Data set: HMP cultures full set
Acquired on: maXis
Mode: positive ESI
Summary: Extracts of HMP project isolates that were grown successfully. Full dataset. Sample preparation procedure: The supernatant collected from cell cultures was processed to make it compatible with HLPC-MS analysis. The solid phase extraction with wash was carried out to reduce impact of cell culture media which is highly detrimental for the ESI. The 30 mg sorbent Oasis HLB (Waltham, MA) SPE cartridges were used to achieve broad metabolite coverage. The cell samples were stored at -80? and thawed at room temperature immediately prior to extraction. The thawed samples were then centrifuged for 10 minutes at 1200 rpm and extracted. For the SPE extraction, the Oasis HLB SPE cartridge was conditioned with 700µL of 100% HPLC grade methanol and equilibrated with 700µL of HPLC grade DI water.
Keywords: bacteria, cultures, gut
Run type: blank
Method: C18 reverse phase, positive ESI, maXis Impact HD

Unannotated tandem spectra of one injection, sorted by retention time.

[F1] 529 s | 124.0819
mz_values = [82.0638,83.0542,105.0650,106.0633,124.0822]
intensity_values = [6,12,3,3,100]

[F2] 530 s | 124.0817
mz_values = [83.0521,106.0648,124.0810]
intensity_values = [6,6,100]

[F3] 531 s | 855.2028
mz_values = [91.0504,167.0494,209.0082,225.0384,227.0347,266.9981,285.0064,297.0777,299.0602,300.0597,355.0676,356.0696,357.0635,359.0314,371.0988,372.1047,373.0927,374.0986,429.0967,446.1200,447.1196,855.2006]
intensity_values = [7,9,7,21,7,7,16,11,12,12,26,9,11,12,24,22,22,8,7,11,7,100]

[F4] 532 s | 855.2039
mz_values = [223.0604,224.0612,225.0456,227.0385,281.0445,285.0089,297.0816,299.0619,300.0623,301.0618,355.0683,356.0691,357.0655,371.0977,372.1031,373.0991,429.0915,445.1223,446.1258,448.1238,521.1334,855.2034]
intensity_values = [7,5,8,4,4,8,6,13,4,4,14,8,5,16,15,17,6,8,5,4,4,100]

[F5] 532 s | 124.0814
mz_values = [79.0509,83.0518,106.0401,106.0651,124.0816]
intensity_values = [7,7,5,14,100]

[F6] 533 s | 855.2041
mz_values = [149.0376,167.0500,191.9157,223.0632,225.0391,226.0461,266.9917,286.0101,287.0049,297.0834,298.1026,300.0616,355.0666,356.0663,357.0576,371.1025,372.0967,373.1008,375.0891,430.0874,446.1177,855.2041]
intensity_values = [7,11,7,9,9,8,10,12,6,14,6,7,16,7,9,32,29,8,8,11,11,100]

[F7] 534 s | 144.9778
mz_values = [98.0957,100.0311,116.9657,118.0753,121.9600,122.9656,123.9555,131.9541,133.9514,144.9778]
intensity_values = [3,4,4,2,100,4,11,7,2,13]

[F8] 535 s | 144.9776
mz_values = [115.9561,121.9609,122.9685,123.9605,131.9556,133.9590,144.9785]
intensity_values = [3,100,2,11,4,4,11]

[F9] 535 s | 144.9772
mz_values = [103.9495,121.9609,123.9605,131.9550,134.9582,144.9765]
intensity_values = [2,100,15,5,3,11]

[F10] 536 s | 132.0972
mz_values = [86.0549,86.0894,97.0019,101.0035,106.0081,107.0104,109.0166,115.9577]
intensity_values = [26,52,100,26,99,52,47,27]

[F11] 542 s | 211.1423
mz_values = [86.0900,97.0952,114.0853,123.1133,154.0696,155.0996,164.0641,168.1363,183.1502,211.1400]
intensity_values = [11,6,5,6,8,6,5,5,14,100]

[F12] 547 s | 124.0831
mz_values = [92.9477,100.9425,124.0818]
intensity_values = [8,5,100]

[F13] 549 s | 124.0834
mz_values = [81.0637,83.0543,106.0731,124.0821]
intensity_values = [7,8,13,100]

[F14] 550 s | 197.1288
mz_values = [95.0767,121.0983,124.0996,137.1313,139.0506,150.0854,153.0646,170.1451,179.1248,197.1305]
intensity_values = [10,8,9,9,5,8,10,10,8,100]

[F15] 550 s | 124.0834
mz_values = [106.0675,120.9669,124.0831]
intensity_values = [8,3,100]

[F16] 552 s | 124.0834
mz_values = [83.0536,105.0611,105.9480,106.0651,124.0835]
intensity_values = [5,3,3,8,100]

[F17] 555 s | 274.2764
mz_values = [107.9631,135.0793,146.0003,200.9728,252.9178,254.2514,255.2448,274.2734]
intensity_values = [6,10,5,6,7,6,9,100]

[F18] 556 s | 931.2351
mz_values = [225.0427,227.0546,285.0112,300.0727,301.0618,355.0799,356.0754,358.0771,359.0298,360.0386,361.0323,371.1099,372.1057,373.1039,374.1007,431.0866,432.0972,446.1313,447.1169,449.1258,929.2329,931.2374]
intensity_values = [11,8,9,8,13,9,12,8,8,15,10,15,11,12,10,12,10,15,12,9,100,67]

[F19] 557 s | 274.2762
mz_values = [88.0693,90.9723,134.9989,151.9546,189.1267,227.1420,256.2625,274.2792]
intensity_values = [13,15,10,12,10,13,6,100]

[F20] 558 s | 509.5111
mz_values = [190.9039,253.2629,254.2495,255.2527,271.2764,272.2811,281.2886,281.3290,281.7834,282.2850,282.7360,283.2878,283.8440,299.3072,300.3075,309.3466,310.3155,342.7694,385.1974,491.5012,507.3210,509.5167]
intensity_values = [4,33,64,7,37,10,16,6,5,100,3,30,2,32,9,6,10,4,3,3,3,75]

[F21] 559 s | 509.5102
mz_values = [83.0807,107.9577,175.0603,225.2468,226.2235,253.2677,254.2219,254.2522,255.2551,271.2716,277.1394,281.2971,282.2834,283.2885,284.2840,299.2341,299.3088,310.3137,489.4055,491.5103,494.5242,509.5104]
intensity_values = [3,5,3,3,4,27,8,71,21,53,4,23,100,17,4,4,28,7,4,5,3,49]

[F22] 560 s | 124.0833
mz_values = [80.0503,83.0541,106.0654,124.0846]
intensity_values = [11,14,11,100]

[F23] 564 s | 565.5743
mz_values = [173.0991,217.0458,233.1364,281.3006,282.2822,283.2848,299.3115,300.3142,309.3246,310.3134,311.3139,327.3415,328.3423,401.7225,433.0952,454.9053,548.5802,563.0510,565.5790]
intensity_values = [2,3,2,11,71,21,28,8,18,100,14,38,5,3,2,2,5,2,40]

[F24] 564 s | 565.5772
mz_values = [83.0788,177.9749,226.0211,242.8464,281.2939,282.2302,282.2830,283.2862,284.2933,299.3093,300.3139,300.3626,301.3172,309.3295,310.3145,311.3194,312.3192,327.3415,328.3481,547.5620,563.4941,565.5775]
intensity_values = [3,3,3,3,25,3,100,21,5,46,10,3,6,25,91,9,3,60,13,6,3,76]

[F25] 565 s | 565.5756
mz_values = [134.0241,231.9543,262.9252,280.7083,281.2998,282.2464,282.2812,283.2859,299.3091,300.3123,309.3275,310.3140,311.3182,327.3401,328.3422,563.3750,565.5742]
intensity_values = [2,2,3,2,30,2,72,17,38,12,35,100,22,51,11,2,99]

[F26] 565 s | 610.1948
mz_values = [149.0440,225.0496,239.0962,240.0864,267.0042,268.9837,285.0115,286.0120,299.0663,310.3177,324.2952,344.9857,355.0738,356.0736,357.0815,373.0889,415.0385,416.0447,419.0068,420.0069,489.0650,610.1891]
intensity_values = [30,17,55,11,27,11,47,14,53,11,12,12,100,47,28,19,22,13,15,11,17,18]

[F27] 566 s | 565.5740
mz_values = [190.8964,281.2981,282.2834,283.2847,299.3081,300.3086,309.3297,310.3142,311.3135,327.3382,328.3450,547.5696,563.3789,565.5736]
intensity_values = [3,37,100,16,60,12,28,83,14,41,14,3,2,98]

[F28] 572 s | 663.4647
mz_values = [132.9712,147.1141,215.0342,233.0396,251.0491,315.3017,327.0831,328.0853,363.1645,383.1426,384.1604,439.2087,440.2138,495.2732,496.2950,551.3390,552.3307,607.4025,608.3994,609.4185,661.4648,663.4619]
intensity_values = [8,7,6,6,22,8,57,7,9,42,14,100,40,96,10,78,9,95,31,9,8,88]

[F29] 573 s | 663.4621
mz_values = [147.1138,230.1071,233.0350,251.0468,307.1109,327.0802,328.0855,363.1768,383.1430,384.1510,439.2140,440.2115,495.2711,496.2784,551.3381,552.2971,552.3391,607.3979,608.3451,608.4081,661.4494,663.4662]
intensity_values = [8,6,7,19,12,27,6,7,31,15,100,26,80,18,25,6,10,81,7,35,7,91]

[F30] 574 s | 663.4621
mz_values = [132.0862,136.0685,220.8500,251.0484,307.1153,327.0813,328.1016,332.8861,383.1512,384.1360,439.2020,440.2060,441.2408,495.2725,497.2956,551.3399,552.3444,565.6091,607.3993,608.3996,661.4548,663.4674]
intensity_values = [12,12,11,50,17,42,16,13,38,14,52,55,14,100,15,45,17,11,88,47,22,92]

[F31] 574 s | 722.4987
mz_values = [175.0345,251.0483,327.0858,363.1796,383.1511,384.1511,439.2004,440.2158,495.2744,496.2687,551.3356,559.1813,607.4055,663.4609,664.4649,665.4779,685.1054,685.3578,685.4410,686.4425,689.7236,720.4619]
intensity_values = [9,10,6,9,23,6,23,7,22,17,8,6,16,49,28,12,7,6,100,25,6,6]

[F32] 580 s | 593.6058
mz_values = [90.9667,158.9600,240.0762,259.9011,309.3336,310.3152,311.3159,312.3206,327.3402,328.3466,338.3382,360.2251,554.4985,575.6032,589.9285,590.4199,590.4678,591.4097,593.6085]
intensity_values = [3,3,3,3,16,100,19,2,32,7,8,2,2,5,3,2,2,2,35]

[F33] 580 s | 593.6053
mz_values = [204.0654,282.2848,307.1107,309.2575,309.3298,310.2653,310.3149,311.3172,311.3769,312.3198,327.3409,328.3584,338.3429,375.9574,571.3826,590.4160,591.4234,593.6083]
intensity_values = [2,3,2,4,19,3,100,34,2,7,33,4,3,3,2,2,2,36]

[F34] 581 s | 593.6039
mz_values = [85.0979,158.9716,282.2784,290.9123,309.3323,310.3148,311.3134,327.3427,328.3429,338.3440,590.4142,593.6034]
intensity_values = [4,3,3,3,21,100,17,28,6,3,5,41]

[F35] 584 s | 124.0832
mz_values = [83.0558,84.0751,106.0695,106.9359,107.0517,124.0832]
intensity_values = [4,3,3,2,2,100]

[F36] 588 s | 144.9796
mz_values = [103.9515,121.9622,122.9601,123.9609,131.9569,144.9804]
intensity_values = [2,100,4,22,13,11]

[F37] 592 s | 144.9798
mz_values = [121.9624,123.9603,131.9584,144.9800]
intensity_values = [100,12,12,15]

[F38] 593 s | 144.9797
mz_values = [121.9624,122.9637,123.9607,131.9587,144.9797]
intensity_values = [100,2,15,12,15]

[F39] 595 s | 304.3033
mz_values = [91.0491,110.0568,120.9836,134.9987,173.1255,212.2310,235.0609,235.1801,236.9129,238.0490,245.1107,250.2261,302.3088,304.3035]
intensity_values = [36,15,10,12,12,18,7,13,9,9,5,9,47,100]

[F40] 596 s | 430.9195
mz_values = [90.9720,116.0517,155.0533,158.9448,158.9621,190.9047,226.9510,227.8916,245.0932,267.0987,312.3127,343.1908,359.1629,373.2392,429.2003,429.2284,429.2936]
intensity_values = [67,9,9,12,12,11,100,14,14,10,11,8,11,8,7,9,8]

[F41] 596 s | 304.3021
mz_values = [80.9474,91.0463,102.0862,138.9013,176.0692,188.0289,212.2331,302.2791,302.3076,304.3062]
intensity_values = [9,19,6,3,6,5,8,7,16,100]

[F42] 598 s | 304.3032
mz_values = [91.0488,184.8874,212.1160,212.2375,213.2416,216.9919,234.9978,290.0576,302.3159,304.3018]
intensity_values = [29,4,6,16,5,5,3,5,18,100]

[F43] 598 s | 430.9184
mz_values = [90.9702,157.9924,158.9604,206.8903,226.9533,227.9632,228.1768,230.9855,240.1394,287.1336,311.1247,311.2969,342.9393,365.0172,393.1620,411.3071,412.0121,429.2095,429.2922,429.3409]
intensity_values = [43,4,39,5,100,8,5,4,6,3,5,4,6,6,7,5,7,5,7,6]

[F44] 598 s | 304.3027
mz_values = [91.0491,93.0561,94.0603,96.9101,116.0456,212.2370,213.2622,284.1826,302.3053,302.3430,304.3036]
intensity_values = [25,9,10,11,7,10,13,12,15,8,100]

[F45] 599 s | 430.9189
mz_values = [90.9707,158.9648,159.9652,184.8836,224.9961,225.0816,226.9521,227.9423,242.8501,243.0777,252.1123,299.1294,320.8743,428.2916,428.3575,428.4948,429.1647]
intensity_values = [58,38,5,7,3,5,100,7,7,3,5,5,6,3,7,3,3]

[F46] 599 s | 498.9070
mz_values = [80.9408,90.9703,95.0039,158.9636,167.0099,184.8894,187.0667,226.9534,252.8766,288.9290,320.8670,362.9294,388.8556,401.0943,453.2472,496.3096,496.8254,497.2605]
intensity_values = [7,28,2,21,3,8,5,100,7,5,5,3,2,5,3,3,4,3]

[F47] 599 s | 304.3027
mz_values = [91.0480,92.0507,98.9148,136.1087,173.1292,184.9757,212.2382,215.0710,229.0700,302.1735,302.2864,304.3032]
intensity_values = [32,4,3,5,5,3,13,6,5,5,13,100]

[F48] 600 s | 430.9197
mz_values = [90.9704,158.9603,184.8901,226.9514,227.9543,228.1017,228.9797,230.9668,311.3003,320.8640,363.9535]
intensity_values = [38,40,7,100,3,2,2,2,3,2,2]

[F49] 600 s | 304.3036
mz_values = [91.0482,179.1007,212.2138,212.2377,213.2419,218.9091,221.0318,236.1162,249.1308,302.3117,304.3034]
intensity_values = [26,1,2,12,5,3,2,2,2,4,100]

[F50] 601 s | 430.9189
mz_values = [90.9711,158.9620,226.9525,227.9636,429.3495]
intensity_values = [33,27,100,2,2]

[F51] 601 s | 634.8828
mz_values = [90.9708,158.9645,162.0150,162.9928,212.0947,226.9514,228.9795,239.0214,243.1253,271.9064,276.0614,294.9407,305.9802,362.7216,362.8416,362.8698,362.9316,430.9185,456.8098,499.9087,516.2947,589.9248]
intensity_values = [31,36,5,5,6,100,7,6,5,5,9,16,5,6,5,6,39,19,5,7,6,9]
